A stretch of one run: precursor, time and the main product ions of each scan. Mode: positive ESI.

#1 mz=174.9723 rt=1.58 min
MZ <- c(138.9516, 156.9598, 174.9739, 120.9566, 158.9703, 142.9871, 140.9593, 118.9391, 153.9732, 166.9511, 139.9549, 122.9486, 119.9287, 157.9571, 142.9253, 113.9590, 152.9525, 123.8927)
rel <- c(1000, 644, 587, 315, 303, 218, 202, 186, 183, 173, 170, 167, 164, 161, 158, 129, 123, 120)

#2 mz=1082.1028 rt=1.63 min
MZ <- c(144.0816, 161.1062, 157.0844, 162.1097, 158.0844, 69.0130, 167.0644, 117.0669, 145.0867, 144.1150, 937.5684, 944.0023, 934.0312, 625.8002, 922.0286, 63.9986, 142.0630, 1059.9874)
rel <- c(1000, 942, 271, 182, 161, 114, 111, 102, 96, 94, 80, 78, 76, 67, 60, 58, 58, 58)

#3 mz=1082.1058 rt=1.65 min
MZ <- c(144.0800, 161.1081, 145.0858, 162.1123, 157.0834, 115.0536, 166.0857, 922.0244, 1062.9373, 146.0807, 385.1183, 285.1575, 619.8846, 97.0367, 921.9976, 1056.9504, 902.0073, 907.7004)
rel <- c(1000, 942, 235, 216, 175, 102, 101, 80, 78, 74, 74, 65, 52, 47, 45, 45, 39, 37)

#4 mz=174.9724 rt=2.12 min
MZ <- c(174.9715, 156.9626, 138.9533, 122.9502, 120.9472, 133.9758, 97.9663, 140.9476, 158.9745, 157.9648, 124.9739, 155.9750, 116.9786, 116.9313, 98.9735, 134.9433)
rel <- c(1000, 713, 532, 322, 199, 199, 196, 181, 158, 155, 149, 140, 137, 135, 114, 108)

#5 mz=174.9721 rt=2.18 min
MZ <- c(138.9500, 156.9619, 174.9742, 157.9589, 115.0088, 116.9312, 127.9369, 115.9648, 139.9521, 158.9518, 118.9217, 140.9592, 155.9675, 122.9521, 120.9488, 168.9706, 158.9718, 134.9433)
rel <- c(1000, 544, 381, 224, 189, 189, 189, 175, 152, 152, 135, 135, 132, 120, 117, 115, 112, 109)

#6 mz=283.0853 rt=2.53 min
MZ <- c(136.0619, 131.0007, 244.8863, 237.9077, 173.9321, 264.8899, 93.0766, 142.0297, 234.8998, 203.9476, 195.0848, 244.1239, 163.1137, 159.1199, 258.9091, 137.0646, 225.0555, 144.1006)
rel <- c(1000, 203, 163, 158, 153, 149, 146, 141, 141, 139, 137, 137, 132, 125, 125, 123, 123, 120)

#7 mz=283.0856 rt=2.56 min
MZ <- c(136.0618, 122.1071, 269.9250, 266.9214, 270.9193, 222.1778, 272.9376, 116.9334, 156.9334, 203.9306, 131.1055, 231.9293, 137.0632, 253.9663, 146.9986, 151.0436, 197.0103, 261.9055)
rel <- c(1000, 132, 125, 121, 116, 105, 104, 98, 98, 95, 91, 91, 88, 88, 86, 86, 82, 82)

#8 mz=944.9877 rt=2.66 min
MZ <- c(944.9936, 770.9765, 823.6123, 498.4783, 831.1342, 728.7615, 914.6750, 443.3061, 571.7917, 660.7766, 860.6820, 314.3221, 848.4589, 800.0803, 943.1827, 651.2600)
rel <- c(1000, 362, 301, 288, 258, 246, 239, 227, 227, 202, 184, 160, 160, 153, 110, 98)

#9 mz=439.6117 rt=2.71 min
MZ <- c(136.0623, 332.0744, 363.7057, 216.0902, 290.8957, 324.8740, 295.1746, 143.1211, 343.0089, 187.0797, 371.2134, 168.1102, 130.1047, 217.0930, 111.1152, 293.8835, 301.9038, 129.1010)
rel <- c(1000, 291, 185, 180, 172, 158, 155, 150, 150, 145, 143, 140, 135, 135, 133, 128, 128, 126)

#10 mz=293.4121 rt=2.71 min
MZ <- c(136.0618, 265.9825, 185.0898, 137.0180, 109.0521, 95.0589, 137.0748, 134.9386, 154.9476, 241.9923, 105.0860, 248.0669, 115.9706, 159.0019, 267.1489, 240.1753, 215.9465, 155.1062)
rel <- c(1000, 369, 242, 221, 218, 208, 208, 198, 195, 195, 191, 191, 188, 185, 185, 178, 174, 171)

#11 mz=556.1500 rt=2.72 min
MZ <- c(136.0611, 478.3138, 342.7879, 129.1046, 168.0767, 479.2326, 484.3084, 229.0636, 463.8312, 134.0316, 475.2762, 109.0999, 191.0393, 137.0669, 425.0608, 386.1577, 427.0819, 427.4192)
rel <- c(1000, 203, 184, 182, 182, 168, 163, 158, 158, 155, 150, 142, 137, 134, 134, 132, 132, 132)

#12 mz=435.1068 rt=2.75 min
MZ <- c(136.0616, 216.0855, 161.0614, 137.0602, 353.0555, 127.0492, 240.8915, 354.1819, 164.0657, 371.6969, 301.2059, 125.1052, 233.8822, 305.0510, 357.1169, 425.0856, 354.9127, 139.0499)
rel <- c(1000, 191, 172, 142, 110, 107, 107, 107, 104, 104, 102, 97, 92, 88, 88, 88, 86, 84)

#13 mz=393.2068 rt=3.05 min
MZ <- c(393.2083, 131.0919, 265.9437, 268.1682, 213.0422, 120.0857, 223.0894, 317.1228, 248.9643, 139.0335, 226.1197, 284.9325, 184.9843, 336.8888, 389.1201, 126.0396, 327.1201, 109.0647)
rel <- c(1000, 121, 119, 117, 115, 114, 114, 110, 108, 105, 105, 103, 101, 101, 98, 96, 96, 94)

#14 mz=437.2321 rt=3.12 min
MZ <- c(437.2348, 340.8705, 177.0296, 104.1069, 386.9046, 199.0328, 288.1458, 195.0623, 395.2084, 407.1023, 122.0695, 155.1160, 307.0709, 188.0990, 228.1108, 238.1070, 261.1681, 304.3394)
rel <- c(1000, 117, 97, 94, 92, 88, 86, 84, 84, 84, 81, 81, 80, 78, 78, 78, 78, 78)

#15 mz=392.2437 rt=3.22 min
MZ <- c(392.2431, 335.2139, 149.0228, 360.7209, 327.6994, 335.7200, 272.1664, 334.7134, 253.1611, 343.7154, 290.9330, 320.7298, 321.7357, 355.9291, 291.1537, 256.0445, 263.8833, 268.9670)
rel <- c(1000, 259, 202, 154, 147, 145, 143, 141, 135, 133, 126, 126, 126, 126, 124, 122, 122, 122)

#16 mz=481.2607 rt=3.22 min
MZ <- c(481.2596, 295.1245, 167.0102, 265.0646, 338.9591, 253.1390, 139.0686, 302.9039, 424.2896, 191.0639, 345.2350, 392.2193, 141.1013, 180.0772, 293.1674, 432.2423, 200.9826, 335.1556)
rel <- c(1000, 303, 250, 247, 217, 213, 210, 203, 197, 193, 193, 193, 187, 187, 180, 177, 173, 163)

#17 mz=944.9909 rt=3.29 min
MZ <- c(944.9913, 386.8932, 776.1017, 446.4205, 881.6811, 736.1077, 898.4182, 790.4102, 942.5040, 323.1009, 827.2427, 910.8566, 939.4638, 923.0298, 606.2401, 939.8481, 507.5119, 796.6330)
rel <- c(1000, 602, 541, 530, 520, 500, 408, 398, 388, 367, 367, 337, 337, 327, 316, 286, 265, 245)

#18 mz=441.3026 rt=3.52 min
MZ <- c(185.1667, 213.1614, 186.1636, 199.1783, 280.1888, 279.1271, 322.1180, 116.0678, 203.1015, 387.1870, 139.0757, 329.1676, 229.1563, 252.0827, 269.0292, 270.1402, 381.1978, 101.0613)
rel <- c(1000, 455, 376, 259, 238, 231, 224, 210, 207, 197, 193, 190, 186, 186, 186, 179, 179, 176)

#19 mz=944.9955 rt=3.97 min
MZ <- c(945.0075, 936.7332, 702.4893, 355.1675, 863.0948, 251.1199, 513.2354, 251.0852, 559.2784, 553.8510, 611.3224, 754.7665, 514.2729, 766.8265, 758.7302, 744.7670, 779.0153, 305.1353)
rel <- c(1000, 394, 322, 284, 284, 264, 264, 255, 255, 236, 202, 197, 188, 188, 183, 178, 178, 173)

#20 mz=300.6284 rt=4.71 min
MZ <- c(278.1171, 235.1275, 222.1384, 198.1123, 206.1018, 242.1316, 203.0390, 253.1391, 286.1429, 262.1373, 105.0350, 139.0756, 174.0712, 211.1494, 242.7533, 229.0769, 232.0595, 243.7290)
rel <- c(1000, 987, 913, 900, 900, 900, 850, 837, 837, 825, 812, 812, 788, 788, 788, 775, 763, 763)

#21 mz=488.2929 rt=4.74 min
MZ <- c(488.2956, 413.2658, 330.1360, 414.3789, 167.0206, 168.9914, 223.1250, 326.1093, 175.0073, 115.0750, 301.1713, 257.0839, 357.8769, 111.0439, 236.1459, 157.1054, 183.0674, 308.1219)
rel <- c(1000, 244, 218, 190, 179, 171, 166, 166, 161, 158, 153, 151, 146, 140, 140, 132, 132, 132)

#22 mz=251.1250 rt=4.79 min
MZ <- c(149.0600, 121.0288, 205.1220, 247.0619, 179.0294, 248.9392, 117.9579, 149.1006, 151.9991, 160.0855, 169.0535, 171.0571, 132.0895, 198.9196, 122.0301, 123.0965, 111.0439, 232.2143)
rel <- c(1000, 926, 335, 199, 196, 188, 185, 182, 173, 173, 170, 168, 162, 159, 148, 148, 145, 145)

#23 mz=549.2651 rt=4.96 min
MZ <- c(549.2642, 425.1472, 371.8580, 379.1621, 371.9539, 184.0732, 386.4747, 358.1247, 383.1290, 115.9584, 157.0107, 293.1166, 151.0754, 402.1349, 422.2346, 341.1136, 410.8781, 153.0485)
rel <- c(1000, 149, 140, 138, 131, 129, 122, 120, 118, 117, 117, 111, 109, 109, 109, 107, 107, 106)

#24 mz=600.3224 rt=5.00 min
MZ <- c(184.0728, 253.1422, 138.0612, 277.0825, 381.1446, 309.2091, 263.1790, 427.2339, 113.0938, 179.1118, 333.1947, 102.0681, 439.1463, 111.0396, 241.1014, 475.4106, 541.3328, 597.2961)
rel <- c(1000, 216, 207, 198, 192, 186, 183, 183, 180, 180, 180, 177, 174, 171, 168, 168, 165, 165)

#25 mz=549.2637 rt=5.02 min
MZ <- c(549.2675, 547.2523, 259.0858, 292.2686, 439.1479, 265.1003, 395.4856, 145.0266, 173.0800, 398.1616, 404.4647, 165.9471, 213.1088, 279.9254, 489.2743, 184.0704, 184.1271, 507.2562)
rel <- c(1000, 254, 140, 69, 65, 62, 62, 60, 60, 60, 58, 57, 57, 57, 56, 53, 53, 53)

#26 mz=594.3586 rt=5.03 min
MZ <- c(594.3622, 104.1076, 303.1984, 404.9611, 453.3387, 171.1115, 323.1902, 338.1461, 526.6124, 291.1638, 117.0711, 137.0529, 243.0583, 456.3011, 438.2876, 540.2867, 397.1932, 437.3049)
rel <- c(1000, 431, 242, 229, 219, 212, 206, 203, 203, 199, 193, 193, 190, 190, 186, 186, 183, 183)

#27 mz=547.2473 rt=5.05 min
MZ <- c(547.2498, 184.0730, 405.3054, 411.2487, 193.1160, 282.1072, 330.1971, 377.2033, 513.2438, 193.0801, 277.1122, 324.1496, 141.0233, 182.8734, 339.0432, 350.2262, 266.1543, 355.2309)
rel <- c(1000, 333, 268, 243, 214, 214, 196, 188, 188, 181, 181, 181, 177, 177, 177, 177, 174, 174)

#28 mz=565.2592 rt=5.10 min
MZ <- c(439.1581, 345.1686, 440.1578, 565.2508, 446.2314, 239.1187, 441.1674, 209.0764, 524.8149, 386.9207, 403.2069, 366.7980, 512.3611, 326.9399, 364.1766, 507.2475, 105.0718, 205.1174)
rel <- c(1000, 161, 150, 117, 115, 109, 109, 106, 106, 103, 98, 95, 93, 92, 92, 90, 89, 89)

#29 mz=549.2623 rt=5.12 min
MZ <- c(549.2624, 547.2500, 534.3484, 259.0902, 289.1439, 407.1232, 360.1812, 121.0626, 207.1061, 249.1623, 404.1692, 293.1338, 365.0091, 360.1346, 443.1681, 139.0758, 237.0921, 489.3499)
rel <- c(1000, 618, 117, 78, 78, 78, 75, 73, 73, 73, 71, 70, 70, 69, 69, 68, 68, 68)

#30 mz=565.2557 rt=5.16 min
MZ <- c(439.1568, 441.1712, 440.1638, 442.1723, 522.3108, 427.1564, 547.2565, 324.1395, 565.2607, 548.2601, 357.1197, 413.1787, 196.1092, 162.0607, 185.0402, 99.0825, 124.0834, 274.9404)
rel <- c(1000, 905, 238, 203, 148, 139, 132, 121, 120, 115, 95, 93, 90, 86, 84, 82, 82, 81)

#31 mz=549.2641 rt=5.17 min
MZ <- c(549.2656, 104.1029, 245.1201, 453.9497, 547.2537, 360.1585, 541.2733, 239.1250, 389.1988, 130.0549, 133.0750, 340.0891, 428.1688, 223.0658, 369.2532, 451.5022, 407.2156, 193.0887)
rel <- c(1000, 253, 151, 141, 141, 135, 135, 133, 129, 119, 119, 119, 119, 117, 117, 117, 115, 113)

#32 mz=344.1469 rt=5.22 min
MZ <- c(156.0356, 228.0576, 263.1222, 293.0561, 344.1488, 147.0323, 158.9974, 261.0304, 237.0337, 237.0602, 173.1309, 219.0180, 153.0302, 131.0018, 235.0555, 103.0215, 161.0278, 297.0549)
rel <- c(1000, 979, 710, 465, 419, 331, 244, 220, 213, 197, 191, 187, 181, 167, 163, 157, 154, 146)

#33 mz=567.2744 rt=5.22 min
MZ <- c(441.1704, 442.1789, 358.1196, 259.0814, 201.0343, 331.0977, 565.2594, 567.2767, 439.1603, 440.8833, 186.0441, 365.7811, 149.0981, 197.1472, 214.0833, 345.1309, 228.0571, 383.3511)
rel <- c(1000, 375, 340, 315, 249, 226, 218, 205, 187, 174, 166, 145, 137, 131, 129, 129, 127, 127)

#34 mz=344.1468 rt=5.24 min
MZ <- c(263.1212, 156.0371, 158.9964, 293.0558, 237.0613, 147.0306, 228.0585, 289.1492, 311.0665, 307.1578, 279.0426, 261.0289, 344.1480, 170.9956, 182.0976, 131.0002, 275.0416, 201.0040)
rel <- c(1000, 869, 531, 426, 422, 401, 396, 350, 341, 267, 254, 212, 204, 199, 184, 180, 168, 133)

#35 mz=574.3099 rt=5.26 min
MZ <- c(184.0737, 104.1039, 124.9954, 277.1888, 237.0828, 312.9406, 557.1581, 155.1064, 497.4837, 240.1077, 421.9240, 445.2610, 394.2325, 440.3905, 164.1397, 251.0632, 489.2925, 515.2431)
rel <- c(1000, 199, 159, 130, 123, 123, 121, 119, 117, 115, 115, 113, 111, 111, 109, 107, 107, 107)

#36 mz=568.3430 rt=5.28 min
MZ <- c(442.2426, 104.1071, 443.2546, 361.2127, 307.1549, 184.0749, 132.1024, 389.1493, 128.0427, 184.0354, 181.1177, 306.1734, 185.0383, 568.3406, 467.3310, 227.0873, 397.7132, 397.9871)
rel <- c(1000, 632, 447, 341, 306, 300, 253, 247, 218, 218, 212, 203, 200, 200, 194, 185, 179, 179)

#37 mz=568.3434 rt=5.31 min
MZ <- c(306.1565, 361.2090, 363.2093, 132.1010, 442.2410, 443.2461, 426.8925, 337.2063, 104.1049, 231.8533, 187.0143, 199.0799, 224.0980, 449.7905, 509.3426, 241.1632, 281.1354, 378.0504)
rel <- c(1000, 632, 459, 435, 389, 337, 286, 234, 207, 201, 195, 195, 195, 192, 192, 188, 182, 179)

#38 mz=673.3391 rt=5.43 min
MZ <- c(351.2528, 163.0610, 259.2052, 215.1807, 229.1956, 161.1327, 159.1196, 257.1891, 241.1948, 173.1319, 349.2375, 121.1014, 171.1173, 147.1194, 175.1483, 239.1806, 149.1335, 258.1948)
rel <- c(1000, 981, 842, 803, 729, 700, 692, 680, 603, 588, 479, 462, 429, 424, 422, 399, 394, 377)

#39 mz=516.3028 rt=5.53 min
MZ <- c(184.0739, 162.1364, 133.1000, 172.1207, 259.2052, 175.1464, 121.1022, 147.1167, 185.0763, 107.0825, 163.1491, 135.0846, 171.1207, 148.1201, 109.0895, 260.2090, 161.1304, 105.0737)
rel <- c(1000, 154, 136, 135, 125, 124, 120, 100, 90, 82, 82, 68, 64, 60, 59, 59, 58, 57)

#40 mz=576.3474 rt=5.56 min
MZ <- c(576.3526, 184.0710, 132.1049, 509.2601, 566.1093, 143.0299, 104.1058, 361.8370, 561.3558, 178.0985, 227.1382, 327.2297, 213.1699, 275.1333, 215.1357, 477.2959, 277.1423, 433.1284)
rel <- c(1000, 289, 242, 181, 164, 162, 151, 143, 138, 132, 132, 132, 130, 130, 127, 123, 121, 121)

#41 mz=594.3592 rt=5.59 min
MZ <- c(306.1544, 132.1006, 346.1849, 387.2266, 347.1862, 293.1494, 468.2623, 509.2713, 233.1226, 388.1964, 428.2261, 468.2561, 386.2149, 576.3511, 307.1562, 199.1051, 269.0779, 161.1030)
rel <- c(1000, 960, 873, 725, 594, 540, 517, 473, 423, 396, 339, 329, 319, 302, 245, 232, 225, 221)

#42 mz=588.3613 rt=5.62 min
MZ <- c(184.0746, 387.2949, 405.2997, 329.2507, 146.1047, 479.0233, 357.1015, 160.1205, 217.1281, 363.2123, 441.2214, 185.1303, 357.3008, 462.9528, 163.0831, 117.0668, 217.1486, 385.2702)
rel <- c(1000, 501, 369, 239, 225, 218, 212, 208, 201, 201, 201, 198, 195, 195, 191, 181, 181, 181)

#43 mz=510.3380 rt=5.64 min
MZ <- c(510.3444, 360.9061, 175.1520, 240.1012, 417.8780, 480.0473, 147.1216, 178.1063, 238.0579, 185.0355, 153.0139, 239.1646, 252.1204, 250.8611, 104.1062, 221.0547, 238.1316, 132.1016)
rel <- c(1000, 453, 400, 374, 369, 358, 353, 337, 337, 316, 311, 311, 311, 305, 295, 295, 295, 290)

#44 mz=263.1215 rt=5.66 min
MZ <- c(131.0025, 156.0385, 261.1319, 112.9921, 97.0307, 105.0716, 123.0433, 186.0682, 178.0797, 152.0674, 110.0163, 172.0942, 200.0496, 119.0843, 128.8568, 173.0851, 252.0570, 147.0370)
rel <- c(1000, 286, 246, 215, 157, 157, 157, 157, 155, 152, 150, 150, 143, 141, 141, 138, 138, 136)

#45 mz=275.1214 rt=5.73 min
MZ <- c(131.0006, 217.0411, 156.0376, 147.0299, 97.0280, 112.9905, 222.9227, 107.0537, 193.9744, 124.0300, 195.9807, 219.0169, 102.0158, 105.0003, 126.0238, 91.0568, 115.0215, 119.0189)
rel <- c(1000, 391, 369, 324, 316, 226, 221, 207, 207, 201, 201, 201, 198, 196, 196, 193, 193, 193)

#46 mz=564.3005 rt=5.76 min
MZ <- c(146.9824, 381.2430, 505.2346, 506.2422, 359.2581, 164.9956, 259.1235, 119.0866, 382.2653, 216.1643, 143.0840, 351.1841, 261.1521, 107.0866, 329.1247, 382.2343, 129.0150, 131.0894)
rel <- c(1000, 468, 391, 178, 137, 107, 100, 98, 94, 87, 84, 84, 81, 79, 78, 78, 76, 74)

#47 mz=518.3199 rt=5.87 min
MZ <- c(184.0756, 457.2325, 104.1069, 333.2310, 408.1392, 458.2283, 157.1054, 209.0350, 295.1130, 458.2566, 147.9846, 204.1124, 371.1635, 171.1142, 467.1114, 169.0999, 203.0617, 205.0859)
rel <- c(1000, 422, 333, 211, 206, 196, 179, 174, 169, 169, 162, 162, 157, 154, 154, 152, 152, 150)

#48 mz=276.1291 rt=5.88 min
MZ <- c(131.0011, 166.0851, 147.0299, 119.0878, 156.0360, 227.0226, 158.9971, 149.0111, 233.0364, 105.0703, 203.0220, 98.9734, 161.1306, 117.0714, 217.0395, 112.9909, 119.0215, 151.0641)
rel <- c(1000, 558, 302, 279, 277, 248, 227, 210, 201, 198, 198, 185, 180, 170, 163, 161, 147, 146)

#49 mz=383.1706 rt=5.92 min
MZ <- c(302.1456, 383.1739, 228.0576, 221.1170, 156.0361, 237.0653, 131.0004, 303.0357, 107.0836, 182.0364, 155.0823, 275.0417, 303.1535, 217.0373, 219.0529, 279.0337, 311.0667, 259.0595)
rel <- c(1000, 698, 508, 384, 368, 360, 271, 236, 213, 211, 203, 194, 192, 186, 184, 182, 180, 169)

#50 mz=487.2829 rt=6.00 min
MZ <- c(104.1079, 487.2854, 132.1013, 314.8059, 320.6947, 293.0930, 264.1586, 169.1623, 375.2547, 189.0121, 178.1093, 243.0587, 273.1910, 370.1257, 105.1152, 142.1081, 199.0240, 207.1062)
rel <- c(1000, 539, 316, 273, 262, 245, 241, 230, 230, 227, 223, 220, 220, 220, 213, 213, 209, 202)

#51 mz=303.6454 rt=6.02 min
MZ <- c(184.0729, 125.0006, 181.0276, 240.0999, 166.0643, 210.9662, 240.0490, 244.0276, 251.0937, 214.1416, 198.9693, 267.0983, 158.0373, 180.9592, 91.0527, 112.9913, 120.0857, 247.1057)
rel <- c(1000, 533, 423, 373, 218, 186, 169, 158, 155, 148, 146, 140, 133, 124, 119, 119, 119, 119)

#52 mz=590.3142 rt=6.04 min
MZ <- c(146.9835, 531.2471, 405.3033, 407.2527, 385.2751, 406.3051, 408.2629, 532.2546, 349.2649, 386.2869, 328.1787, 151.1119, 331.2666, 332.2718, 175.1520, 393.2881, 419.2664, 409.2651)
rel <- c(1000, 780, 761, 660, 632, 346, 259, 234, 230, 183, 152, 142, 134, 134, 128, 126, 125, 123)

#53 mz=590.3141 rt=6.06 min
MZ <- c(184.0748, 531.2467, 104.1044, 137.0949, 573.3964, 125.0050, 291.1335, 346.9605, 178.0640, 588.3724, 159.1174, 463.1629, 336.0964, 375.2852, 421.3271, 478.6839, 146.9783, 358.1065)
rel <- c(1000, 353, 168, 106, 103, 100, 100, 93, 92, 92, 89, 88, 86, 86, 85, 85, 83, 83)

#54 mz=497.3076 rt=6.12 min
MZ <- c(184.0757, 104.1050, 347.1979, 293.0621, 123.0789, 374.8729, 345.8938, 370.2786, 140.0805, 373.1217, 185.0763, 258.0453, 149.1297, 478.3358, 158.9644, 269.1599, 306.1792, 249.1842)
rel <- c(1000, 254, 194, 192, 179, 179, 171, 171, 163, 163, 155, 150, 148, 148, 145, 145, 145, 142)

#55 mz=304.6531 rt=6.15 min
MZ <- c(184.0729, 240.1027, 273.1830, 181.0274, 112.9933, 104.1048, 131.0918, 192.9599, 118.9238, 257.1042, 266.1106, 167.0951, 180.9574, 170.9372, 125.0917, 268.1354, 177.0456, 200.0386)
rel <- c(1000, 987, 468, 460, 375, 354, 321, 300, 287, 287, 287, 274, 274, 270, 266, 266, 262, 262)

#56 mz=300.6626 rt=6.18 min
MZ <- c(234.1371, 143.0823, 283.2034, 104.1059, 200.0836, 229.1311, 121.0997, 149.0543, 193.1023, 249.1086, 222.1806, 91.0545, 132.1033, 129.0874, 219.0650, 243.9435, 189.0830, 236.1091)
rel <- c(1000, 386, 381, 370, 370, 365, 360, 360, 360, 360, 354, 339, 333, 328, 328, 328, 323, 323)

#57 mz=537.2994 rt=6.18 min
MZ <- c(537.3016, 104.1070, 431.9694, 316.0638, 323.1044, 242.1192, 375.2812, 477.2767, 320.0068, 166.0497, 193.0818, 401.0739, 123.0412, 188.8614, 157.1228, 195.0708, 219.0178, 291.1028)
rel <- c(1000, 152, 126, 125, 118, 110, 108, 102, 100, 98, 98, 98, 93, 93, 90, 89, 89, 89)

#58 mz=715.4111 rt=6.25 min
MZ <- c(369.2036, 370.2046, 371.2189, 104.1048, 633.3538, 345.1421, 414.2485, 713.3724, 202.0531, 367.2078, 327.9729, 387.3037, 518.3282, 227.0989, 307.9536, 617.7298, 269.2083, 372.2179)
rel <- c(1000, 379, 172, 91, 87, 81, 81, 81, 80, 78, 76, 74, 74, 73, 69, 69, 67, 67)

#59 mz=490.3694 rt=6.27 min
MZ <- c(490.3712, 104.1064, 326.2169, 339.8611, 377.2616, 132.1038, 56.9996, 173.1325, 205.0489, 417.2357, 118.9651, 178.1096, 237.2205, 346.2305, 375.1635, 195.0041, 185.0058, 179.1118)
rel <- c(1000, 718, 286, 241, 231, 228, 214, 204, 197, 194, 190, 187, 184, 177, 177, 167, 163, 160)

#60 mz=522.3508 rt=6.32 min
MZ <- c(184.0729, 185.0760, 520.3694, 289.2211, 124.9977, 322.9753, 421.9151, 193.0883, 203.0644, 205.1285, 356.8005, 371.1325, 407.3714, 433.2853, 256.9113, 419.8410, 240.1844, 295.1812)
rel <- c(1000, 172, 172, 156, 153, 153, 151, 149, 146, 142, 140, 140, 137, 135, 133, 130, 128, 128)

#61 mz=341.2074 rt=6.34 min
MZ <- c(175.1350, 159.1134, 135.1072, 240.1873, 146.0949, 109.1101, 174.1242, 214.1528, 123.0962, 147.1167, 131.0824, 208.1092, 233.1579, 122.0952, 132.0801, 105.0716, 119.0848, 160.1153)
rel <- c(1000, 755, 649, 510, 450, 424, 424, 417, 411, 397, 391, 391, 391, 377, 371, 364, 364, 364)

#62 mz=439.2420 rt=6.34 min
MZ <- c(266.2847, 267.2874, 284.2939, 155.0108, 285.2999, 439.2433, 98.9828, 364.2586, 286.2989, 365.2599)
rel <- c(1000, 382, 191, 123, 81, 77, 62, 55, 36, 31)

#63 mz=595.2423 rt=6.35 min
MZ <- c(595.2379, 184.0797, 357.0120, 300.9888, 468.7639, 435.7201, 249.1805, 246.9706, 359.9800, 167.0177, 387.2371, 375.0276, 253.0183, 504.2211, 282.9809, 504.3462, 339.0026, 376.0366)
rel <- c(1000, 857, 427, 341, 235, 229, 220, 214, 207, 204, 204, 201, 198, 198, 195, 195, 183, 183)

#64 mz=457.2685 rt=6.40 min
MZ <- c(417.2388, 176.9931, 284.2940, 145.9973, 399.2222, 195.0065, 266.2869, 418.2432, 346.9650, 364.9641, 308.9463, 313.1373)
rel <- c(1000, 114, 73, 68, 63, 61, 50, 49, 46, 45, 39, 31)

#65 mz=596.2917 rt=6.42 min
MZ <- c(208.0005, 389.3031, 535.2869, 390.2982, 412.2816, 184.0726, 120.9643, 146.9834, 300.9987, 324.1819, 150.1398, 148.9862, 149.0955, 209.0032, 158.9667, 180.1520, 173.0826, 203.1808)
rel <- c(1000, 439, 267, 204, 199, 166, 145, 119, 117, 117, 108, 106, 104, 104, 101, 100, 98, 98)

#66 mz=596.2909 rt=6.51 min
MZ <- c(509.2610, 207.9989, 389.2963, 510.2644, 596.2970, 390.2999, 511.2728, 536.2952, 491.2469, 120.9662, 535.2831, 282.0294, 176.9889, 535.4087, 123.0766, 146.9914, 419.6703, 117.0712)
rel <- c(1000, 552, 525, 331, 300, 229, 229, 176, 167, 149, 145, 140, 134, 134, 126, 126, 122, 120)

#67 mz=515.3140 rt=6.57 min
MZ <- c(515.3177, 287.0659, 356.4023, 383.1871, 379.1695, 390.9591, 243.9456, 127.1142, 191.1245, 214.1705, 232.0352, 339.0910, 429.2601, 297.0992, 161.1395, 175.8771, 231.0691, 240.0765)
rel <- c(1000, 87, 79, 78, 77, 76, 70, 69, 68, 68, 68, 68, 68, 67, 65, 64, 63, 61)

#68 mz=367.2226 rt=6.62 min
MZ <- c(119.0870, 161.1344, 131.0871, 147.0829, 144.0622, 175.1361, 251.0975, 123.1172, 286.1797, 133.0999, 146.0974, 101.0572, 165.0688, 111.0815, 255.1503, 350.3528, 157.1028, 174.1250)
rel <- c(1000, 896, 879, 767, 681, 655, 638, 595, 569, 543, 543, 535, 526, 517, 517, 517, 500, 500)

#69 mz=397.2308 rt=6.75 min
MZ <- c(397.2344, 329.2067, 159.0418, 349.2510, 309.1668, 155.0024, 189.0918, 218.9116, 192.1149, 395.3389, 248.1387, 191.1047, 377.1723, 299.0299, 213.0918, 361.2349, 285.1436, 371.9150)
rel <- c(1000, 207, 156, 119, 104, 102, 97, 92, 91, 91, 89, 86, 85, 84, 82, 82, 81, 80)

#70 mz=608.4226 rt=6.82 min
MZ <- c(184.0735, 606.4285, 185.0759, 605.4307, 336.2605, 608.4247, 373.2484, 249.1463, 506.2877, 219.1416, 135.0080, 104.1049, 153.0518, 400.2572, 346.2564, 206.1247, 398.9285, 224.1636)
rel <- c(1000, 387, 360, 252, 222, 222, 192, 186, 186, 183, 180, 174, 174, 168, 165, 162, 162, 159)

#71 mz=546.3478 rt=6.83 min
MZ <- c(487.2794, 488.2862, 104.1077, 146.9834, 443.2535, 546.3465, 184.0720, 341.2970, 377.8304, 125.0006, 208.0064, 266.1580, 341.3098, 137.0973, 247.1371, 286.9079, 107.9659, 485.3737)
rel <- c(1000, 496, 445, 310, 296, 290, 273, 220, 194, 192, 189, 189, 189, 180, 177, 177, 169, 169)

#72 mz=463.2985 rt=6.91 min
MZ <- c(294.3154, 463.3014, 312.3240, 392.2891, 142.0249, 155.0138, 295.3218, 149.1369, 405.2296, 98.9833, 308.1951, 439.1422, 448.3170, 116.0762, 255.0170, 344.0232, 361.8180, 333.1657)
rel <- c(1000, 354, 176, 131, 124, 98, 96, 73, 69, 67, 67, 66, 66, 63, 63, 62, 62, 61)

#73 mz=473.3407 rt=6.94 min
MZ <- c(473.3437, 189.0189, 407.2756, 365.6784, 272.1721, 275.1747, 360.8612, 411.1848, 433.2074, 163.1519, 138.0918, 377.2657, 121.0998, 123.0767, 245.0702, 135.0821, 429.1328, 158.9619)
rel <- c(1000, 213, 140, 136, 129, 129, 129, 127, 127, 119, 117, 117, 115, 113, 113, 111, 111, 109)

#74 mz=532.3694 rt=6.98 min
MZ <- c(473.2969, 104.1097, 474.3022, 532.3707, 413.0669, 355.1972, 362.0980, 398.9879, 457.8114, 105.1104, 372.2068, 240.9993, 481.2689, 399.2025, 109.0603, 338.8564, 402.8771, 432.7553)
rel <- c(1000, 375, 201, 199, 187, 163, 147, 145, 145, 142, 142, 140, 137, 135, 133, 133, 133, 133)

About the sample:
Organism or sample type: Acropora yongei
MS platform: maXis
Study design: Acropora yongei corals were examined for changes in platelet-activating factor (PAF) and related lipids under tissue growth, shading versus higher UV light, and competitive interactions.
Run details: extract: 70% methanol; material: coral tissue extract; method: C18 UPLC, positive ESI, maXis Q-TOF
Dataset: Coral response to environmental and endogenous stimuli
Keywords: coral, bleaching, growth, ontogeny
